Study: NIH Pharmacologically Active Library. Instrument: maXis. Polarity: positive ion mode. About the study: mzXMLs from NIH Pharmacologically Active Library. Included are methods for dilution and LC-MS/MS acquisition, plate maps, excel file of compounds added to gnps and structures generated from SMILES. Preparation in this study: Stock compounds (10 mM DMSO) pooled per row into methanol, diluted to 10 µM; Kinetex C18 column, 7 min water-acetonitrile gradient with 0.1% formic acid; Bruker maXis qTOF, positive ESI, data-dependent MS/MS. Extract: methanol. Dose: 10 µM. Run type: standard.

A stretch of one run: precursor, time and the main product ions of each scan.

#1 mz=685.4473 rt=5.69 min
strong (>30%): 141.048 190.085 259.080 303.082 330.244 335.878 344.043 345.943 366.107 370.868 375.948 382.744 406.310 407.876 449.830 472.714 509.313 535.011 555.173 597.772 609.389 610.397

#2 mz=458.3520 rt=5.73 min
strong (>30%): 198.194 230.140 286.208 342.266 392.442
medium (5-30%): 74.992 102.058 107.082 116.068 154.097 158.112 159.123 211.128 214.924 247.019 259.879 277.895 285.864 287.209 300.241 343.250 405.838

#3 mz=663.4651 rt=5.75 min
strong (>30%): 383.137 439.204 495.259 551.325
medium (5-30%): 132.989 147.116 171.003 175.032 226.949 278.878 306.007 307.098 327.079 380.854 397.663 496.269 497.285 516.770 552.341 554.357 579.146 607.380

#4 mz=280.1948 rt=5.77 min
strong (>30%): 150.092 194.076 195.088 224.125
medium (5-30%): 93.078 96.954 97.097 106.065 109.064 109.100 120.075 135.943 136.109 137.969 152.105 157.076 165.108 179.127 199.024 206.008 230.863 280.194

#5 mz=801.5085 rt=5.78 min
strong (>30%): 801.503
medium (5-30%): 313.214 347.949 355.012 374.803 401.156 407.166 418.228 428.152 440.847 456.325 493.205 507.787 598.746 604.061 619.697 631.145 673.689 686.459 729.442 774.590 783.406

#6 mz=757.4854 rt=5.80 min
strong (>30%): 757.476
medium (5-30%): 101.059 192.942 228.132 229.110 340.171 364.810 373.241 376.230 389.243 396.113 407.192 423.155 473.958 519.161 525.269 566.736 642.243 661.026 665.696 687.426 746.712

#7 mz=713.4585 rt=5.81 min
strong (>30%): 111.041 129.054 155.072 185.078 199.083 199.105 199.145 301.242 341.030 348.176 354.986 380.178 392.051 407.188 408.197 443.907 449.172 465.171 473.745 493.847 641.366 644.444

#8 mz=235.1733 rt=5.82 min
strong (>30%): 177.092 179.106
medium (5-30%): 65.046 91.047 95.054 102.970 106.065 107.049 108.054 119.056 119.082 121.062 123.046 133.037 133.067 135.077 148.054 149.095 160.088 161.054 163.074 180.111

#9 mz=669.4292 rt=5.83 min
strong (>30%): 104.086 127.035 138.027 171.072 186.081 199.107 259.225 283.074 303.137 323.727 339.165 375.096 391.200 413.195 435.219 463.234 487.036 491.117 540.166 611.022 630.644 666.995

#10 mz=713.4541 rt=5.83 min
strong (>30%): 713.446
medium (5-30%): 151.004 155.076 158.964 206.984 216.089 225.090 234.918 288.319 327.930 371.161 388.116 436.212 456.142 458.935 459.143 466.968 489.169 592.024 602.301 609.203 615.561

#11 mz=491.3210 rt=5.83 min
strong (>30%): 64.965 92.980 97.906 121.100 147.111 165.162 219.895 234.016 235.165 240.907 246.125 255.206 257.155 263.995 269.149 275.125 288.174 302.982 385.130 393.266 401.144 409.164

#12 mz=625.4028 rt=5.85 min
strong (>30%): 95.087 139.890 156.076 158.095 170.094 183.091 199.094 257.130 271.161 287.144 288.150 339.210 359.338 363.174 463.157 466.981 474.313 500.004 553.310 563.344 616.881 623.309

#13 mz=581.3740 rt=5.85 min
strong (>30%): 581.368
medium (5-30%): 143.012 156.069 170.096 184.099 199.099 216.090 226.943 238.919 243.124 294.240 296.912 303.134 308.131 331.160 337.101 392.067 407.499 408.242 413.689 471.240 563.401

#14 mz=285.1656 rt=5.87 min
strong (>30%): 95.049 119.090 132.090 147.118 173.037 174.030 187.098 198.122
medium (5-30%): 114.086 121.003 129.149 131.079 141.015 154.042 157.091 163.071 174.047 183.096 185.117 210.128 212.145 222.916

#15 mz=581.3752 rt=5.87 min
strong (>30%): 169.912 183.091 191.001 226.955 243.115 249.138 251.125 252.897 277.852 312.229 313.239 315.063 354.150 357.149 384.752 388.234 393.953 448.814 453.184 469.234 486.734 564.294

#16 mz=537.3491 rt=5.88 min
strong (>30%): 159.045 178.935 186.087 189.069 221.083 229.052 240.136 243.121 272.047 287.149 293.244 303.145 308.156 316.842 339.239 357.055 430.433 454.940 465.250 476.904 533.356 535.302

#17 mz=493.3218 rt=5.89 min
strong (>30%): 493.315
medium (5-30%): 79.951 122.894 124.024 139.070 142.062 144.083 171.061 173.042 173.076 237.856 268.135 318.350 335.259 349.938 366.154 370.056 381.187 384.085 403.303 435.992 441.817

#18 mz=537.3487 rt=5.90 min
strong (>30%): 111.039 119.085 125.012 201.105 213.020 227.927 236.073 307.080 311.930 312.890 334.152 366.142 381.254 391.110 434.053 441.156 458.019 465.366 479.320 485.786 491.351 507.747

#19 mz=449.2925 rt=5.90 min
strong (>30%): 56.075 150.936 202.224 227.048 227.969 242.892 244.934 259.238 280.056 282.114 337.149 359.247 360.788 365.146 366.131 369.153 377.189 383.165 406.174 415.964 439.160 447.297

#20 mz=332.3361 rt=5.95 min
strong (>30%): 229.145 240.264 256.178 257.171 258.149 270.185 271.201 286.215 303.186 314.219 315.220
medium (5-30%): 101.955 107.088 123.119 157.073 158.942 215.119 242.172 244.167 245.163 276.165 314.257

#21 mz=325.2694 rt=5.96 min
strong (>30%): 131.086 173.132
medium (5-30%): 117.071 128.060 129.070 132.091 143.087 145.101 157.109 159.117 160.124 171.116 172.124 174.135 185.134 213.164
weak (<5%): 116.061 156.091 186.140 187.153

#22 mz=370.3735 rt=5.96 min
strong (>30%): 100.113 142.159
medium (5-30%): 143.163 202.180 324.329
weak (<5%): 184.064 368.346

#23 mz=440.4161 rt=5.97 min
strong (>30%): 283.263 340.319 341.325
medium (5-30%): 55.933 74.083 95.095 102.092 114.088 117.067 128.111 157.190 284.270 300.295 301.295 339.055 340.112 340.155 340.186 353.177 357.153 361.287 384.357

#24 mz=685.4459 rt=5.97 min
strong (>30%): 685.436
medium (5-30%): 200.092 315.059 320.070 355.162 357.811 366.146 395.277 396.168 413.256 417.873 422.005 431.184 437.172 451.123 473.130 487.524 501.755 536.827 615.319 657.984 661.286

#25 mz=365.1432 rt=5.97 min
strong (>30%): 128.062 131.086 159.122 173.134 185.137
medium (5-30%): 80.932 117.073 120.084 121.115 129.075 129.994 133.087 142.158 145.101 186.127 188.913 199.142 227.176 286.056 315.129 324.985 363.246

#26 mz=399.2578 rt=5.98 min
strong (>30%): 107.086 119.084 123.123 125.099 131.083 145.047 159.022 173.123 177.909 187.022 236.023 247.134 273.085 287.137 303.117 340.170 342.233 351.141 374.984 385.853 396.271
medium (5-30%): 133.151

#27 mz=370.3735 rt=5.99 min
strong (>30%): 142.159
medium (5-30%): 56.890 70.000 92.997 100.112 101.120 103.053 114.898 130.165 143.164 160.124 162.898 173.076 174.130 202.180 203.189 205.946 217.042 219.120 238.891 315.116 333.276

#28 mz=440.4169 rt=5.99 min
strong (>30%): 283.265 340.320 341.326
medium (5-30%): 55.971 95.087 102.093 123.123 153.127 162.114 183.115 221.122 226.137 233.864 284.266 300.296 330.061 333.817 339.155 339.976 352.681 353.679 384.334

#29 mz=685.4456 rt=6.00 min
strong (>30%): 685.438
medium (5-30%): 274.953 285.202 293.169 312.852 345.822 356.894 358.162 363.998 388.148 392.304 407.274 417.207 419.181 440.191 496.269 503.313 519.801 538.956 618.469 624.145 683.430

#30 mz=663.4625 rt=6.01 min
strong (>30%): 327.077 383.141 439.204 440.209 495.264 551.328
medium (5-30%): 147.118 221.009 222.020 251.045 286.865 307.111 328.084 363.164 384.143 419.183 441.212 496.263 497.274 552.325 552.332 607.398

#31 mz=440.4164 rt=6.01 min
strong (>30%): 283.264 284.259 340.320
medium (5-30%): 102.088 102.102 137.138 149.134 167.003 174.054 175.013 209.160 229.215 322.250 341.329 352.673 353.177 354.855 357.872 366.123 384.342 403.211 440.414

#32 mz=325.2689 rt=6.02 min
strong (>30%): 173.129
medium (5-30%): 117.069 131.024 131.088 132.922 143.086 154.928 158.113 161.132 163.150 169.078 173.207 212.150 213.165 293.199 298.138

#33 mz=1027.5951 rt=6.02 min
strong (>30%): 365.137 366.139
medium (5-30%): 233.021 302.875 313.161 363.216 364.115 367.129 371.171 394.337 569.474 606.054 614.205 638.738 670.733 685.406 685.459 686.436 787.065 821.733 914.836 1011.903

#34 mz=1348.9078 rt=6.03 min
strong (>30%): 685.441 686.438
medium (5-30%): 67.089 81.992 301.208 305.180 323.155 429.252 457.180 520.495 616.995 618.028 642.203 685.253 687.432 687.892 704.381 802.557 828.588 895.383 1051.872 1052.480

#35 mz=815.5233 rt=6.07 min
strong (>30%): 815.512
medium (5-30%): 178.124 215.000 220.926 241.092 243.130 246.103 339.147 391.193 405.184 422.671 458.189 459.037 476.797 479.245 508.545 537.371 551.301 591.656 629.740 686.436 701.493

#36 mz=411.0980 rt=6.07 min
strong (>30%): 133.099 146.106 147.122 149.061 166.068 251.002 263.110 282.766 305.047 311.076 311.185 319.234 320.142 328.035 334.814 341.228 343.209 345.788 360.006 371.163 395.234 403.139

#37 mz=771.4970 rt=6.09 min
strong (>30%): 107.967 155.071 257.136 289.202 317.781 335.200 361.083 362.931 371.159 373.156 419.211 484.128 485.671 497.058 578.135 651.059 685.362 685.427 686.357 724.043 766.176 769.038

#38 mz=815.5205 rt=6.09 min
strong (>30%): 170.096 226.942 242.838 350.206 366.881 406.210 419.221 453.273 516.190 537.431 580.790 596.818 666.070 685.436 702.390 706.870 728.522 730.963 755.258 760.913 808.905 809.047

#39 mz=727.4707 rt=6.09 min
strong (>30%): 685.435
medium (5-30%): 127.036 139.070 193.000 227.127 299.142 299.934 305.127 335.130 367.205 376.249 410.775 436.203 464.237 500.302 503.115 530.977 551.502 655.362 686.432 687.450 688.431

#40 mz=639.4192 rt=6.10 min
strong (>30%): 151.114 173.097 179.071 195.174 197.967 218.890 223.903 239.152 247.927 301.136 339.855 359.243 361.245 376.211 404.039 425.167 492.025 499.701 501.091 517.593 636.380 637.666

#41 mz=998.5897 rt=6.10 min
strong (>30%): 335.121 685.426 686.438
medium (5-30%): 161.904 273.917 333.202 336.116 336.257 338.099 341.144 371.163 430.791 486.246 495.262 523.277 541.323 548.725 566.873 685.758 686.232 718.084 791.710

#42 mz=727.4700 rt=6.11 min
strong (>30%): 685.434 727.459
medium (5-30%): 111.041 129.052 170.099 188.090 287.135 419.187 463.231 634.825 641.330 686.435 687.446 725.641
weak (<5%): 57.069 156.074 274.135 355.864 404.960 533.011 618.528 646.851

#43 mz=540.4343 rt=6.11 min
strong (>30%): 123.118 283.262 340.320 366.329
medium (5-30%): 102.090 151.146 200.932 223.823 226.910 253.074 284.272 300.289 301.137 302.137 321.115 341.236 341.320 352.676 366.839 410.276 537.341 540.431

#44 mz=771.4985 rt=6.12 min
strong (>30%): 163.114 171.058 185.078 230.132 230.915 264.196 301.134 302.139 324.186 327.941 354.907 361.193 361.870 366.192 374.333 409.865 491.368 556.689 590.708 649.567 685.438 769.397

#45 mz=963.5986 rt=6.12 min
strong (>30%): 301.140 685.433 686.434 687.446
medium (5-30%): 226.952 294.708 298.055 302.146 372.153 378.845 435.418 494.873 529.864 632.690 652.350 660.478 685.816 686.551 687.688 688.447
weak (<5%): 319.153 853.347

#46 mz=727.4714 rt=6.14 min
strong (>30%): 685.434 686.437
medium (5-30%): 157.053 183.102 215.091 219.029 301.142 348.971 372.342 391.166 392.210 446.881 490.496 495.250 511.922 519.475 524.859 683.478 685.303 685.629 687.434 706.755

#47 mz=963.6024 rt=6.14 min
strong (>30%): 301.142 685.431 686.440
medium (5-30%): 223.089 245.083 258.063 300.907 302.139 303.884 334.174 488.818 635.167 644.374 651.878 653.831 667.464 686.766 687.437 703.489 718.310 766.464 792.872

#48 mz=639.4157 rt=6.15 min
strong (>30%): 639.408
medium (5-30%): 126.071 155.066 232.096 243.123 245.074 271.163 287.148 301.145 361.195 362.189 375.197 376.202 553.293 554.300
weak (<5%): 171.066 230.105 261.048 276.146 412.933 554.260 589.780

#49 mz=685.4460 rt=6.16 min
strong (>30%): 683.435
medium (5-30%): 156.075 215.083 315.180 487.059 496.295 553.342 577.371 597.319
weak (<5%): 140.138 184.102 185.022 200.107 272.179 469.562 483.075 483.267 553.866 586.175 625.682 681.440 682.438

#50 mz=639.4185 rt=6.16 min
strong (>30%): 155.067 171.068 215.076 228.123 243.121 301.131 303.147 306.875 354.162 419.960 420.253 553.298 554.264 599.701
medium (5-30%): 156.076 156.851 182.889 245.049 279.051 347.178 394.210 632.326

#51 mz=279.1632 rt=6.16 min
strong (>30%): 149.024
medium (5-30%): 79.021 84.870 88.946 93.045 110.935 121.031 121.144 122.039 128.064 130.926 137.094 138.049 146.071 150.028 153.080 178.925 187.943 197.108 233.064 234.104 237.151

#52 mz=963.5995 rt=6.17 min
strong (>30%): 301.140 685.437 686.434
medium (5-30%): 158.965 299.215 301.871 303.173 304.304 368.802 400.853 408.315 589.350 611.367 627.874 637.366 685.056 685.254 687.453 886.869 914.356 922.033 961.666

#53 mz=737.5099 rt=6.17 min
strong (>30%): 737.500
medium (5-30%): 133.074 164.950 226.991 238.931 240.914 371.168 377.815 401.156 420.808 437.252 475.324 490.399 491.153 528.344 539.256 555.934 560.773 569.317 596.411 735.054 735.453

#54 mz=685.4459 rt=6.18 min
strong (>30%): 683.434
medium (5-30%): 123.119 125.054 251.137 287.337 294.240 327.073 335.791 355.714 377.850 384.791 440.191 448.144 496.272 522.177 526.730 552.332 558.047 585.963 609.557 630.935 683.291

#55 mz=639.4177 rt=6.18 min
strong (>30%): 171.068 186.092 199.099 200.104 241.820 243.116 259.113 273.737 287.144 301.150 306.180 349.183 354.402 375.186 391.197 419.181 420.226 435.286 513.276 553.304 566.661 628.917

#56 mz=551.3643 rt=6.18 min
strong (>30%): 115.954 149.054 186.090 199.089 208.134 227.132 242.176 243.115 248.937 269.097 279.250 287.132 287.169 309.842 333.134 343.014 375.062 412.484 465.248 479.272 492.176 505.413

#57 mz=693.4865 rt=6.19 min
strong (>30%): 192.950 205.078 231.096 259.170 271.083 273.994 301.134 313.130 319.032 367.404 396.145 413.266 419.160 423.819 439.206 505.270 542.097 547.090 551.311 610.103 622.236 681.684

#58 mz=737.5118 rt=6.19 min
strong (>30%): 129.958 135.122 158.962 176.058 240.883 295.073 355.215 359.874 405.176 412.080 419.181 435.157 448.249 491.814 495.248 520.309 575.354 647.799 651.410 662.690 735.426 735.483

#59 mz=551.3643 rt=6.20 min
strong (>30%): 127.037 156.076 171.062 186.085 188.067 199.096 244.129 303.143 465.244
medium (5-30%): 114.023 126.058 200.103 201.079 215.090 225.883 243.124 259.113 271.144 287.145 331.170 423.933 466.244

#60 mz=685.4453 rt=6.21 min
strong (>30%): 685.437
medium (5-30%): 295.162 315.176 557.281 683.433
weak (<5%): 120.088 133.087 182.093 243.130 269.149 291.240 301.142 315.911 318.296 337.343 365.278 373.872 417.666 435.211 619.910 622.594 675.768
